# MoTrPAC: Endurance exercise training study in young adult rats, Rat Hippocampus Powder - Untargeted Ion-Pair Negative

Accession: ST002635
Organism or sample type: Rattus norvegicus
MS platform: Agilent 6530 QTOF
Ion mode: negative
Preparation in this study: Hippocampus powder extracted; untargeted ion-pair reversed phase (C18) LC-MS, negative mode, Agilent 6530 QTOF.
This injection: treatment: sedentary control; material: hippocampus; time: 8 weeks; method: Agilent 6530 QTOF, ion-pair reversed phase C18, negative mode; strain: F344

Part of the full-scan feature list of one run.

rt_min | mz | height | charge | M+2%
2.39 | 867.323 | 1.8e3 | - | -
2.39 | 796.247 | 1.8e3 | - | -
2.39 | 649.193 | 1.7e3 | - | -
2.39 | 99.926 | 1.6e3 | - | -
2.39 | 849.351 | 1.6e3 | - | -
2.39 | 831.228 | 1.5e3 | - | -
2.39 | 683.274 | 1.4e3 | - | -
2.39 | 712.239 | 1.4e3 | - | -
2.39 | 784.295 | 1.4e3 | - | -
2.39 | 689.297 | 1.3e3 | - | -
2.39 | 855.369 | 1.2e3 | - | -
2.39 | 379.174 | 1.2e3 | - | -
2.39 | 111.021 | 1.2e3 | - | -
2.39 | 711.239 | 1.1e3 | - | -
2.39 | 523.056 | 1.1e3 | - | -
2.39 | 703.099 | 1.1e3 | - | -
2.39 | 428.074 | 1.0e3 | - | -
2.39 | 676.136 | 1.0e3 | - | -
2.39 | 984.305 | 1.0e3 | - | -
2.39 | 651.190 | 9.5e2 | - | -
2.41 | 430.077 | 3.5e3 | 1 | 48
2.41 | 631.220 | 3.1e3 | - | -
2.41 | 662.188 | 2.9e3 | - | -
2.41 | 567.190 | 2.2e3 | - | -
2.41 | 683.119 | 1.5e3 | - | -
2.41 | 663.183 | 1.4e3 | - | -
2.41 | 560.151 | 1.3e3 | - | -
2.41 | 656.173 | 1.2e3 | - | -
2.41 | 670.212 | 1.0e3 | - | -
2.41 | 688.187 | 9.9e2 | - | -
2.41 | 724.278 | 9.8e2 | - | -
2.41 | 700.225 | 9.7e2 | - | -
2.41 | 913.228 | 9.4e2 | - | -
2.43 | 478.142 | 4.7e3 | - | -
2.43 | 625.201 | 3.4e3 | - | -
2.43 | 512.080 | 2.5e3 | 1 | 41
2.43 | 543.052 | 2.5e3 | - | -
2.43 | 540.044 | 2.1e3 | 1 | -
2.43 | 647.181 | 1.9e3 | 1 | -
2.43 | 707.202 | 1.5e3 | - | -
2.43 | 696.127 | 1.5e3 | - | -
2.43 | 288.077 | 1.4e3 | - | -
2.43 | 699.115 | 1.4e3 | - | -
2.43 | 738.176 | 1.4e3 | - | -
2.43 | 815.264 | 1.4e3 | - | -
2.43 | 416.017 | 1.1e3 | - | -
2.43 | 653.201 | 1.1e3 | - | -
2.43 | 510.078 | 1.0e3 | - | -
2.43 | 640.169 | 9.7e2 | - | -
2.43 | 569.091 | 9.5e2 | - | -
2.44 | 472.125 | 3.8e3 | - | -
2.44 | 509.113 | 3.8e3 | 1 | -
2.44 | 325.065 | 3.0e3 | - | -
2.44 | 576.111 | 2.7e3 | - | -
2.44 | 523.157 | 2.5e3 | - | -
2.44 | 360.999 | 2.4e3 | - | -
2.44 | 494.108 | 2.1e3 | - | -
2.44 | 572.100 | 2.0e3 | - | -
2.44 | 490.098 | 1.7e3 | - | -
2.44 | 574.098 | 1.3e3 | - | -
2.44 | 725.177 | 1.2e3 | - | -
2.44 | 446.065 | 1.1e3 | - | -
2.44 | 713.224 | 1.1e3 | - | -
2.44 | 114.934 | 1.0e3 | - | -
2.44 | 429.051 | 9.9e2 | - | -
2.44 | 705.135 | 9.6e2 | - | -
2.46 | 554.128 | 3.7e3 | - | -
2.46 | 500.125 | 1.5e3 | - | -
2.46 | 610.050 | 1.3e3 | - | -
2.46 | 658.115 | 1.1e3 | - | -
2.46 | 592.076 | 1.1e3 | - | -
2.46 | 775.171 | 1.1e3 | - | -
2.46 | 585.104 | 1.1e3 | - | -
2.46 | 710.039 | 9.5e2 | - | -
2.48 | 359.003 | 4.2e3 | - | -
2.48 | 628.042 | 2.1e3 | - | -
2.48 | 591.116 | 1.4e3 | - | -
2.48 | 370.077 | 1.3e3 | - | -
2.48 | 463.006 | 1.1e3 | - | -
2.48 | 382.981 | 9.4e2 | - | -
2.49 | 401.052 | 2.7e3 | - | -
2.49 | 441.006 | 2.5e3 | - | -
2.49 | 370.080 | 1.7e3 | - | -
2.49 | 536.060 | 1.7e3 | - | -
2.49 | 528.068 | 1.1e3 | - | -
2.49 | 565.033 | 1.1e3 | - | -
2.51 | 130.945 | 3.0e3 | - | -
2.51 | 134.047 | 2.7e3 | - | -
2.51 | 505.037 | 2.1e3 | - | -
2.51 | 612.047 | 1.5e3 | - | -
2.51 | 523.009 | 1.5e3 | - | -
2.51 | 483.055 | 1.4e3 | - | -
2.51 | 132.924 | 1.3e3 | - | -
2.51 | 407.067 | 1.2e3 | - | -
2.51 | 590.059 | 1.0e3 | - | -
2.51 | 957.965 | 9.8e2 | - | -
2.53 | 423.033 | 2.4e3 | - | -
2.53 | 538.987 | 1.6e3 | - | -
2.53 | 546.043 | 1.6e3 | - | -
2.53 | 692.065 | 1.1e3 | - | -
2.54 | 470.056 | 1.7e3 | - | -
2.54 | 620.994 | 1.5e3 | - | -
2.54 | 141.017 | 1.4e3 | - | -
2.54 | 983.004 | 1.3e3 | - | -
2.54 | 957.970 | 1.0e3 | - | -
2.56 | 558.967 | 1.2e3 | - | -
2.58 | 217.003 | 2.0e3 | - | -
2.58 | 1038.932 | 2.0e3 | - | -
2.58 | 463.013 | 1.7e3 | - | -
2.58 | 552.058 | 1.4e3 | - | -
2.59 | 299.006 | 1.4e3 | - | -
2.59 | 456.995 | 1.3e3 | - | -
2.59 | 550.889 | 1.2e3 | - | -
2.59 | 482.981 | 1.1e3 | - | -
2.61 | 638.972 | 2.0e3 | - | -
2.61 | 480.986 | 1.7e3 | - | -
2.61 | 720.972 | 1.2e3 | - | -
2.61 | 234.975 | 1.2e3 | - | -
2.61 | 1079.943 | 1.1e3 | - | -
2.61 | 562.990 | 1.1e3 | - | -
2.63 | 556.971 | 2.2e3 | - | -
2.63 | 545.015 | 1.7e3 | - | -
2.63 | 640.967 | 1.1e3 | - | -
2.63 | 714.951 | 1.1e3 | - | -
2.66 | 381.009 | 1.1e3 | - | -
2.66 | 592.941 | 9.8e2 | - | -
2.68 | 216.854 | 2.2e3 | - | -
2.68 | 538.998 | 1.7e3 | - | -
2.68 | 474.968 | 1.5e3 | - | -
2.69 | 574.949 | 1.3e3 | - | -
2.69 | 374.994 | 1.2e3 | - | -
2.73 | 680.957 | 9.5e2 | - | -
2.74 | 616.917 | 9.5e2 | - | -
2.86 | 1037.931 | 4.1e3 | - | -
3.17 | 580.986 | 1.1e3 | - | -
3.21 | 592.934 | 1.0e3 | - | -
3.22 | 1051.946 | 1.1e3 | - | -
3.22 | 658.936 | 9.8e2 | - | -
3.26 | 498.983 | 1.5e3 | - | -
3.27 | 374.994 | 1.2e3 | - | -
3.29 | 598.957 | 1.2e3 | - | -
3.31 | 516.955 | 1.1e3 | 1 | -
3.32 | 605.911 | 1.1e3 | - | -
3.32 | 141.018 | 9.6e2 | - | -
3.34 | 117.929 | 9.8e2 | - | -
3.36 | 529.923 | 9.9e2 | - | -
3.39 | 158.939 | 4.5e3 | - | -
3.47 | 957.969 | 1.0e3 | - | -
3.49 | 217.003 | 1.6e3 | - | -
3.49 | 422.996 | 1.3e3 | - | -
3.49 | 1079.941 | 9.4e2 | 1 | -
3.52 | 102.976 | 1.1e3 | - | -
3.57 | 436.109 | 1.9e3 | - | -
3.57 | 337.063 | 1.6e3 | - | -
3.57 | 982.994 | 1.2e3 | - | -
3.61 | 535.154 | 2.1e3 | - | -
3.61 | 636.075 | 9.9e2 | 1 | -
3.62 | 181.977 | 1.2e3 | - | -
3.66 | 267.073 | 2.1e3 | - | -
3.66 | 415.130 | 1.4e3 | - | -
3.67 | 246.973 | 4.0e3 | - | -
3.69 | 349.019 | 2.1e3 | 1 | -
3.69 | 165.960 | 1.2e3 | - | -
3.72 | 128.036 | 4.9e3 | - | -
3.72 | 243.977 | 1.6e3 | - | -
3.74 | 100.933 | 3.5e3 | - | -
3.74 | 478.098 | 1.5e3 | - | -
3.74 | 293.100 | 1.3e3 | - | -
3.74 | 213.966 | 1.1e3 | - | -
3.74 | 117.928 | 1.1e3 | - | -
3.76 | 185.972 | 1.1e3 | - | -
3.76 | 247.972 | 1.1e3 | - | -
3.77 | 201.981 | 5.2e3 | 1 | -
3.77 | 184.972 | 3.7e3 | - | -
3.77 | 133.924 | 1.2e3 | - | -
3.77 | 617.099 | 1.0e3 | - | -
3.79 | 368.001 | 1.9e3 | - | -
3.79 | 98.025 | 1.6e3 | - | -
3.81 | 315.080 | 2.3e3 | - | -
3.84 | 227.961 | 3.3e3 | - | -
3.87 | 678.064 | 1.4e3 | 1 | -
3.91 | 515.046 | 1.7e3 | - | -
3.91 | 346.012 | 1.7e3 | - | -
3.91 | 516.049 | 1.3e3 | - | -
3.96 | 353.029 | 1.9e3 | - | -
3.97 | 1094.030 | 1.1e3 | - | -
3.99 | 966.000 | 2.8e3 | 1 | -
3.99 | 805.986 | 2.5e3 | - | -
3.99 | 707.062 | 1.3e3 | - | -
4.01 | 1067.045 | 4.9e3 | 1 | 16
4.01 | 1023.979 | 3.8e3 | 1 | -
4.01 | 1122.958 | 2.1e3 | - | -
4.01 | 700.046 | 1.3e3 | 1 | -
4.01 | 722.027 | 1.1e3 | - | -
4.01 | 885.048 | 1.0e3 | - | -
4.02 | 500.080 | 1.1e3 | - | -
4.04 | 718.020 | 1.1e3 | 1 | 56
4.04 | 1112.002 | 9.7e2 | - | -
4.07 | 907.031 | 1.0e3 | - | -
4.09 | 429.138 | 2.1e3 | 1 | -
4.09 | 538.032 | 9.4e2 | - | -
4.11 | 712.228 | 1.0e3 | - | -
4.14 | 116.929 | 5.2e3 | - | -
4.14 | 158.939 | 2.5e3 | - | -
4.16 | 216.854 | 1.1e3 | - | -
4.19 | 741.126 | 1.0e3 | - | -
4.21 | 698.214 | 2.2e3 | 1 | -
4.21 | 683.112 | 1.0e3 | - | -
4.24 | 415.122 | 1.5e3 | - | -
4.24 | 317.981 | 1.4e3 | - | -
4.24 | 586.108 | 1.3e3 | - | -
4.26 | 100.933 | 4.2e3 | - | -
4.26 | 318.986 | 1.7e3 | - | -
4.26 | 472.998 | 1.3e3 | 1 | -
4.26 | 601.071 | 1.2e3 | - | -
4.26 | 1053.032 | 1.1e3 | 1 | -
4.26 | 322.984 | 9.8e2 | - | -
4.27 | 442.069 | 1.4e3 | - | -
4.27 | 639.975 | 1.3e3 | - | -
4.27 | 88.041 | 1.3e3 | - | -
4.27 | 169.955 | 1.1e3 | - | -
4.29 | 125.966 | 3.6e3 | - | -
4.29 | 144.976 | 1.0e3 | - | -
4.29 | 229.961 | 9.7e2 | - | -
4.31 | 436.053 | 4.5e3 | 1 | -
4.31 | 320.988 | 2.0e3 | 1 | -
4.31 | 622.001 | 1.4e3 | 1 | -
4.32 | 133.924 | 2.0e3 | - | -
4.32 | 113.927 | 1.3e3 | - | -
4.32 | 303.015 | 1.3e3 | - | -
4.40 | 1033.988 | 2.9e3 | - | -
4.45 | 498.173 | 2.2e3 | 1 | -
4.47 | 365.136 | 2.0e3 | - | -
4.52 | 216.854 | 1.3e3 | - | -
4.59 | 1041.040 | 1.3e3 | - | -
4.60 | 940.002 | 1.9e3 | - | -
4.64 | 1040.039 | 3.1e3 | - | -
4.64 | 1122.959 | 1.2e3 | - | -
4.65 | 442.084 | 1.1e3 | - | -
4.67 | 199.851 | 1.6e3 | - | -
4.70 | 337.026 | 9.6e2 | - | -
4.72 | 117.929 | 9.6e2 | - | -
4.74 | 118.926 | 1.7e3 | - | -
4.75 | 652.178 | 1.5e3 | - | -
4.82 | 102.976 | 2.2e3 | - | -
4.82 | 660.053 | 1.4e3 | - | -
4.82 | 141.017 | 9.9e2 | - | -
4.85 | 428.027 | 4.9e3 | 1 | -
4.85 | 130.944 | 1.8e3 | - | -
4.85 | 603.040 | 1.4e3 | - | -
4.85 | 634.152 | 1.2e3 | - | -
4.87 | 997.187 | 1.5e3 | 1 | -
4.87 | 383.113 | 1.3e3 | - | -
4.87 | 620.135 | 1.2e3 | - | -
4.87 | 651.104 | 9.7e2 | - | -
4.87 | 585.072 | 9.6e2 | - | -
4.90 | 975.206 | 3.3e3 | 1 | -
4.90 | 645.089 | 1.9e3 | 1 | -
4.90 | 627.017 | 1.3e3 | - | -
4.94 | 569.103 | 3.8e3 | 1 | -
4.94 | 601.039 | 1.1e3 | - | -
4.99 | 474.966 | 1.0e3 | - | -
5.00 | 529.924 | 1.2e3 | 1 | -
5.05 | 134.895 | 1.2e3 | - | -
5.05 | 291.988 | 9.4e2 | - | -
5.10 | 99.926 | 1.5e3 | - | -
5.14 | 425.081 | 9.9e2 | - | -
5.14 | 365.918 | 9.8e2 | - | -
5.19 | 274.106 | 1.3e3 | - | -
5.19 | 933.160 | 1.2e3 | - | -
5.20 | 543.019 | 2.0e3 | - | -
5.20 | 742.146 | 1.6e3 | - | -
5.22 | 1037.929 | 3.6e3 | 1 | -
5.22 | 1051.947 | 3.3e3 | 1 | -
5.22 | 982.021 | 2.9e3 | - | -
5.22 | 544.979 | 2.3e3 | - | -
5.22 | 1079.941 | 2.3e3 | 1 | -
5.22 | 467.035 | 2.2e3 | - | -
5.22 | 557.985 | 1.2e3 | - | -
5.22 | 234.976 | 1.1e3 | - | -
5.24 | 891.113 | 4.2e3 | 1 | -
5.24 | 217.003 | 1.8e3 | - | -
5.24 | 913.095 | 1.4e3 | - | -
5.24 | 957.968 | 1.2e3 | - | -
5.25 | 558.991 | 1.1e3 | - | -
5.25 | 549.038 | 1.0e3 | - | -
5.25 | 560.993 | 9.4e2 | - | -
5.27 | 579.969 | 1.3e3 | - | -
5.29 | 429.950 | 1.0e3 | - | -
5.39 | 333.060 | 3.2e3 | - | -
5.39 | 779.120 | 1.0e3 | - | -
5.42 | 135.030 | 2.8e3 | - | -
5.47 | 241.012 | 1.5e3 | - | -
5.49 | 102.976 | 1.8e3 | - | -
5.52 | 435.958 | 3.8e3 | 1 | -
5.52 | 595.935 | 2.1e3 | - | -
5.52 | 518.882 | 1.2e3 | - | -
5.52 | 210.044 | 1.1e3 | - | -
5.52 | 598.945 | 1.1e3 | - | -
5.54 | 517.976 | 1.7e3 | - | -
5.54 | 469.036 | 1.5e3 | - | -
5.55 | 547.083 | 4.8e3 | 1 | -
5.55 | 465.065 | 3.1e3 | - | -
5.55 | 569.065 | 2.7e3 | - | -
5.55 | 599.996 | 1.1e3 | - | -
5.55 | 483.076 | 9.7e2 | - | -
5.57 | 499.966 | 2.2e3 | - | -
5.57 | 696.973 | 1.1e3 | - | -
5.57 | 578.126 | 1.1e3 | - | -
5.59 | 304.079 | 1.8e3 | - | -
5.59 | 628.880 | 1.6e3 | - | -
5.59 | 575.967 | 1.1e3 | - | -
5.60 | 449.070 | 3.0e3 | - | -
5.60 | 417.947 | 2.2e3 | - | -
5.60 | 630.896 | 1.2e3 | - | -
5.60 | 471.052 | 1.2e3 | - | -
5.60 | 89.025 | 1.0e3 | - | -
5.62 | 596.943 | 2.3e3 | - | -
5.62 | 982.999 | 1.1e3 | - | -
5.64 | 117.020 | 1.3e3 | - | -
5.64 | 632.909 | 1.2e3 | - | -
5.64 | 401.952 | 1.1e3 | - | -
5.64 | 238.996 | 1.1e3 | - | -
5.65 | 895.976 | 1.7e3 | - | -
5.65 | 794.954 | 1.0e3 | - | -
5.67 | 115.004 | 2.5e3 | - | -
5.67 | 142.999 | 2.2e3 | - | -
5.67 | 111.009 | 1.4e3 | - | -
5.67 | 723.975 | 1.1e3 | - | -
5.67 | 895.983 | 1.1e3 | - | -
5.67 | 597.947 | 1.0e3 | - | -
5.67 | 647.138 | 9.7e2 | - | -
5.69 | 112.989 | 3.0e3 | - | -
5.69 | 189.004 | 1.6e3 | - | -
5.70 | 738.202 | 3.8e3 | 1 | -
5.70 | 721.962 | 1.5e3 | 1 | -
5.70 | 815.038 | 1.2e3 | - | -
5.70 | 522.084 | 9.9e2 | - | -
5.72 | 141.017 | 1.8e3 | - | -
5.72 | 645.121 | 1.7e3 | - | -
5.72 | 668.100 | 1.1e3 | 1 | -
5.74 | 99.009 | 2.1e3 | - | -
5.74 | 516.007 | 2.0e3 | 1 | -
5.74 | 1109.309 | 1.3e3 | 1 | -
5.74 | 174.017 | 1.3e3 | - | -
5.74 | 538.016 | 1.0e3 | - | -
5.75 | 462.033 | 2.2e3 | - | -
5.75 | 690.024 | 2.1e3 | 1 | -
5.75 | 422.928 | 1.5e3 | - | -
5.75 | 584.101 | 1.3e3 | - | -
5.77 | 512.031 | 2.1e3 | 1 | -
5.77 | 538.019 | 1.4e3 | - | -
5.77 | 525.042 | 1.4e3 | - | -
5.77 | 531.128 | 1.0e3 | - | -
5.77 | 471.104 | 9.9e2 | - | -
5.84 | 196.028 | 1.7e3 | - | -
5.85 | 401.057 | 2.0e3 | - | -
5.85 | 423.040 | 1.4e3 | - | -
5.85 | 966.000 | 1.1e3 | - | -
5.85 | 385.061 | 9.8e2 | - | -
5.87 | 147.030 | 4.9e3 | - | -
5.87 | 129.020 | 4.8e3 | - | -
5.87 | 522.109 | 3.6e3 | - | -
5.87 | 1023.979 | 3.4e3 | 1 | -
5.87 | 102.976 | 2.9e3 | - | -
5.87 | 540.118 | 1.9e3 | - | -
5.87 | 57.035 | 1.7e3 | - | -
5.87 | 554.043 | 1.3e3 | - | -
5.89 | 87.009 | 4.0e3 | - | -
5.89 | 671.125 | 2.4e3 | - | -
5.89 | 1135.334 | 2.1e3 | 1 | -
5.89 | 59.014 | 1.9e3 | - | -
5.90 | 429.058 | 2.5e3 | - | -
5.90 | 738.165 | 1.3e3 | - | -
5.92 | 793.196 | 2.7e3 | - | -
5.92 | 624.010 | 2.3e3 | - | -
5.92 | 383.047 | 2.0e3 | - | -
5.92 | 419.067 | 1.5e3 | - | -
5.92 | 1112.022 | 1.2e3 | - | -
5.92 | 560.956 | 1.2e3 | - | -
5.92 | 850.893 | 1.0e3 | - | -
5.92 | 1130.032 | 9.7e2 | - | -
5.93 | 722.987 | 4.3e3 | 1 | -
5.93 | 298.024 | 3.2e3 | - | -
5.93 | 504.052 | 2.7e3 | - | -
5.93 | 820.965 | 2.4e3 | - | -
5.93 | 414.858 | 2.1e3 | - | -
5.93 | 343.020 | 2.1e3 | - | -
5.93 | 778.020 | 1.6e3 | - | -
5.93 | 1017.969 | 1.3e3 | 1 | -
5.95 | 888.630 | 4.8e3 | - | -
5.95 | 541.789 | 4.6e3 | - | -
5.95 | 443.811 | 3.3e3 | - | -
5.95 | 314.905 | 3.3e3 | - | -
5.95 | 684.830 | 3.2e3 | - | -
5.95 | 737.742 | 2.8e3 | - | -
5.95 | 790.652 | 2.2e3 | - | -
5.95 | 512.835 | 2.2e3 | - | -
5.95 | 388.065 | 1.7e3 | - | -
5.95 | 610.812 | 1.4e3 | - | -
